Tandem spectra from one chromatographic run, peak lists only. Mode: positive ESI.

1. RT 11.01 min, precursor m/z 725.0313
| No. | m/z (Th) | Abundance |
| :-: | :-: | :-: |
| 1 | 722.5158 | 152 |
| 2 | 485.3461 | 147 |
| 3 | 371.2395 | 179 |
| 4 | 231.1972 | 194 |
| 5 | 214.1544 | 236 |
| 6 | 185.1296 | 194 |
| 7 | 174.1595 | 162 |
| 8 | 173.1545 | 999 |
| 9 | 115.1105 | 630 |

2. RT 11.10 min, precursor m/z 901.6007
| No. | m/z (Th) | Abundance |
| :-: | :-: | :-: |
| 1 | 901.5987 | 999 |
| 2 | 899.6282 | 25 |
| 3 | 881.5900 | 48 |
| 4 | 824.5588 | 30 |
| 5 | 823.5443 | 38 |
| 6 | 765.4965 | 43 |
| 7 | 708.4623 | 27 |
| 8 | 707.4663 | 53 |
| 9 | 649.4185 | 57 |
| 10 | 591.3759 | 61 |
| 11 | 533.3312 | 84 |
| 12 | 475.2870 | 52 |
| 13 | 417.2459 | 27 |
| 14 | 258.1679 | 30 |
| 15 | 200.1226 | 71 |
| 16 | 87.0448 | 47 |

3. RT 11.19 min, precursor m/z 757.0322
| No. | m/z (Th) | Abundance |
| :-: | :-: | :-: |
| 1 | 757.0300 | 999 |
| 2 | 755.5155 | 28 |
| 3 | 755.4507 | 35 |
| 4 | 214.1566 | 23 |
| 5 | 185.1351 | 28 |
| 6 | 173.1528 | 35 |
| 7 | 115.1102 | 24 |

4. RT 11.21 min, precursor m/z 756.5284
| No. | m/z (Th) | Abundance |
| :-: | :-: | :-: |
| 1 | 756.5294 | 999 |
| 2 | 231.1964 | 11 |
| 3 | 184.0741 | 10 |
| 4 | 173.1525 | 42 |
| 5 | 115.1104 | 13 |

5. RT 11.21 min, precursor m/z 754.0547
| No. | m/z (Th) | Abundance |
| :-: | :-: | :-: |
| 1 | 173.1521 | 999 |
| 2 | 115.1111 | 333 |

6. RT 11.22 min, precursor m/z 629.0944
| No. | m/z (Th) | Abundance |
| :-: | :-: | :-: |
| 1 | 629.0914 | 999 |
| 2 | 563.3787 | 53 |

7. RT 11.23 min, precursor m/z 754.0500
| No. | m/z (Th) | Abundance |
| :-: | :-: | :-: |
| 1 | 311.2247 | 212 |
| 2 | 243.1744 | 215 |
| 3 | 231.1958 | 413 |
| 4 | 214.1547 | 223 |
| 5 | 184.0727 | 250 |
| 6 | 173.1533 | 999 |
| 7 | 115.1129 | 746 |
| 8 | 59.0524 | 209 |

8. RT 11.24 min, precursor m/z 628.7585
| No. | m/z (Th) | Abundance |
| :-: | :-: | :-: |
| 1 | 628.7590 | 999 |
| 2 | 417.2422 | 54 |

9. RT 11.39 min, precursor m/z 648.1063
| No. | m/z (Th) | Abundance |
| :-: | :-: | :-: |
| 1 | 648.1032 | 999 |
| 2 | 467.3265 | 53 |
| 3 | 365.1060 | 62 |
| 4 | 338.1157 | 62 |

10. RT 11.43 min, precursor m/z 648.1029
| No. | m/z (Th) | Abundance |
| :-: | :-: | :-: |
| 1 | 648.1038 | 999 |
| 2 | 389.2498 | 39 |
| 3 | 313.1975 | 51 |

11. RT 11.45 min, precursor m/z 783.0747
| No. | m/z (Th) | Abundance |
| :-: | :-: | :-: |
| 1 | 214.1559 | 306 |
| 2 | 185.1369 | 394 |
| 3 | 173.1540 | 999 |
| 4 | 115.1156 | 472 |

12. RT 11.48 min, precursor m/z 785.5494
| No. | m/z (Th) | Abundance |
| :-: | :-: | :-: |
| 1 | 785.5507 | 999 |
| 2 | 429.2855 | 11 |
| 3 | 231.1950 | 14 |
| 4 | 214.1514 | 10 |
| 5 | 185.1323 | 13 |
| 6 | 174.1584 | 11 |
| 7 | 173.1519 | 31 |
| 8 | 115.1114 | 22 |

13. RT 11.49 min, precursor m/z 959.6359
| No. | m/z (Th) | Abundance |
| :-: | :-: | :-: |
| 1 | 959.6371 | 999 |
| 2 | 957.1668 | 46 |
| 3 | 823.5364 | 46 |
| 4 | 707.4677 | 41 |
| 5 | 591.3678 | 39 |
| 6 | 563.3823 | 35 |
| 7 | 533.3258 | 40 |

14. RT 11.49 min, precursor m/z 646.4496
| No. | m/z (Th) | Abundance |
| :-: | :-: | :-: |
| 1 | 632.4136 | 990 |
| 2 | 563.3510 | 756 |
| 3 | 505.3342 | 747 |
| 4 | 447.2990 | 878 |
| 5 | 389.2525 | 999 |
| 6 | 342.2222 | 887 |

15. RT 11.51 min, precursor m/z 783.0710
| No. | m/z (Th) | Abundance |
| :-: | :-: | :-: |
| 1 | 231.1957 | 274 |
| 2 | 214.1503 | 316 |
| 3 | 185.1325 | 144 |
| 4 | 173.1529 | 999 |
| 5 | 115.1124 | 328 |

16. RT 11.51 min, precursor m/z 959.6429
| No. | m/z (Th) | Abundance |
| :-: | :-: | :-: |
| 1 | 959.6398 | 999 |
| 2 | 766.4988 | 78 |
| 3 | 765.5009 | 50 |
| 4 | 707.4622 | 64 |
| 5 | 533.3287 | 52 |
| 6 | 157.1223 | 60 |

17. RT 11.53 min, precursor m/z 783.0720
| No. | m/z (Th) | Abundance |
| :-: | :-: | :-: |
| 1 | 429.2844 | 216 |
| 2 | 214.6585 | 230 |
| 3 | 173.1533 | 999 |
| 4 | 115.1124 | 533 |

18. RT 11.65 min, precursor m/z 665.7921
| No. | m/z (Th) | Abundance |
| :-: | :-: | :-: |
| 1 | 652.1067 | 633 |
| 2 | 651.7743 | 999 |
| 3 | 365.1073 | 770 |
| 4 | 136.0625 | 587 |

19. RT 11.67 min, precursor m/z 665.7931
| No. | m/z (Th) | Abundance |
| :-: | :-: | :-: |
| 1 | 663.4783 | 433 |
| 2 | 652.4432 | 677 |
| 3 | 651.4366 | 999 |
| 4 | 649.4099 | 491 |
| 5 | 539.3427 | 407 |
| 6 | 475.2887 | 539 |
| 7 | 423.2634 | 433 |
| 8 | 394.2437 | 439 |

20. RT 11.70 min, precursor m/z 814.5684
| No. | m/z (Th) | Abundance |
| :-: | :-: | :-: |
| 1 | 814.5709 | 999 |
| 2 | 185.1340 | 25 |
| 3 | 184.0730 | 27 |
| 4 | 173.1514 | 73 |
| 5 | 115.1138 | 60 |

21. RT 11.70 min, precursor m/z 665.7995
| No. | m/z (Th) | Abundance |
| :-: | :-: | :-: |
| 1 | 663.4659 | 735 |
| 2 | 652.1074 | 941 |
| 3 | 651.7704 | 804 |
| 4 | 651.4343 | 591 |
| 5 | 533.3347 | 999 |
| 6 | 481.3108 | 574 |
| 7 | 475.2964 | 626 |

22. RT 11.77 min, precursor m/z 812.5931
| No. | m/z (Th) | Abundance |
| :-: | :-: | :-: |
| 1 | 173.1517 | 999 |

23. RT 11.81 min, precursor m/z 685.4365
| No. | m/z (Th) | Abundance |
| :-: | :-: | :-: |
| 1 | 685.4370 | 999 |

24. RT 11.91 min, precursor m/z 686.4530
| No. | m/z (Th) | Abundance |
| :-: | :-: | :-: |
| 1 | 686.4498 | 999 |
| 2 | 683.4438 | 57 |
| 3 | 671.1122 | 34 |
| 4 | 670.7780 | 79 |
| 5 | 591.3738 | 46 |
| 6 | 533.3333 | 42 |
| 7 | 423.2690 | 38 |
| 8 | 417.2497 | 65 |
| 9 | 394.2388 | 35 |

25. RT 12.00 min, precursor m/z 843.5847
| No. | m/z (Th) | Abundance |
| :-: | :-: | :-: |
| 1 | 843.5939 | 999 |
| 2 | 615.4933 | 63 |
| 3 | 231.1944 | 61 |
| 4 | 115.1124 | 47 |

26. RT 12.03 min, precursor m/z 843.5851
| No. | m/z (Th) | Abundance |
| :-: | :-: | :-: |
| 1 | 843.5915 | 999 |
| 2 | 173.1521 | 42 |
| 3 | 115.1110 | 66 |

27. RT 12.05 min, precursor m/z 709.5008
| No. | m/z (Th) | Abundance |
| :-: | :-: | :-: |
| 1 | 706.4672 | 70 |
| 2 | 706.1390 | 74 |
| 3 | 705.8013 | 77 |
| 4 | 687.1381 | 39 |
| 5 | 643.5245 | 106 |
| 6 | 642.5154 | 396 |
| 7 | 641.5122 | 999 |
| 8 | 90.9761 | 34 |

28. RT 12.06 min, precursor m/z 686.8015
| No. | m/z (Th) | Abundance |
| :-: | :-: | :-: |
| 1 | 686.8002 | 999 |
| 2 | 615.4850 | 70 |
| 3 | 447.2915 | 60 |
| 4 | 438.2878 | 56 |
| 5 | 380.2476 | 56 |

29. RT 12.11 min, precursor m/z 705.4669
| No. | m/z (Th) | Abundance |
| :-: | :-: | :-: |
| 1 | 705.4625 | 999 |
| 2 | 702.5497 | 63 |
| 3 | 642.5121 | 104 |
| 4 | 641.5103 | 210 |
| 5 | 617.9182 | 55 |

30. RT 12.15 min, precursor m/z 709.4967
| No. | m/z (Th) | Abundance |
| :-: | :-: | :-: |
| 1 | 707.1385 | 66 |
| 2 | 706.8245 | 106 |
| 3 | 706.4695 | 380 |
| 4 | 706.1336 | 691 |
| 5 | 705.7979 | 531 |
| 6 | 690.4603 | 49 |
| 7 | 643.5134 | 134 |
| 8 | 642.5164 | 470 |
| 9 | 641.5148 | 999 |

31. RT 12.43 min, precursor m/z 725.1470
| No. | m/z (Th) | Abundance |
| :-: | :-: | :-: |
| 1 | 725.1457 | 999 |
| 2 | 709.8083 | 58 |
| 3 | 709.4747 | 83 |
| 4 | 685.4383 | 97 |
| 5 | 534.3408 | 58 |
| 6 | 533.3353 | 54 |
| 7 | 481.3035 | 54 |
| 8 | 423.2656 | 72 |

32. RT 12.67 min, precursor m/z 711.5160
| No. | m/z (Th) | Abundance |
| :-: | :-: | :-: |
| 1 | 645.5351 | 86 |
| 2 | 644.5350 | 420 |
| 3 | 643.5246 | 999 |

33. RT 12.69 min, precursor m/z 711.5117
| No. | m/z (Th) | Abundance |
| :-: | :-: | :-: |
| 1 | 645.5309 | 50 |
| 2 | 644.5331 | 410 |
| 3 | 643.5266 | 999 |

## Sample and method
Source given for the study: food metagenome
Acquired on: maXis
Extract: ethanol-water (19:1)
Food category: food_source_plant
Method: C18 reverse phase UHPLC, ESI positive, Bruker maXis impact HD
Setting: solid material, frozen
Material: Vegetables_pickled
Dataset: GFOP - Food - Beverage - Data set 1
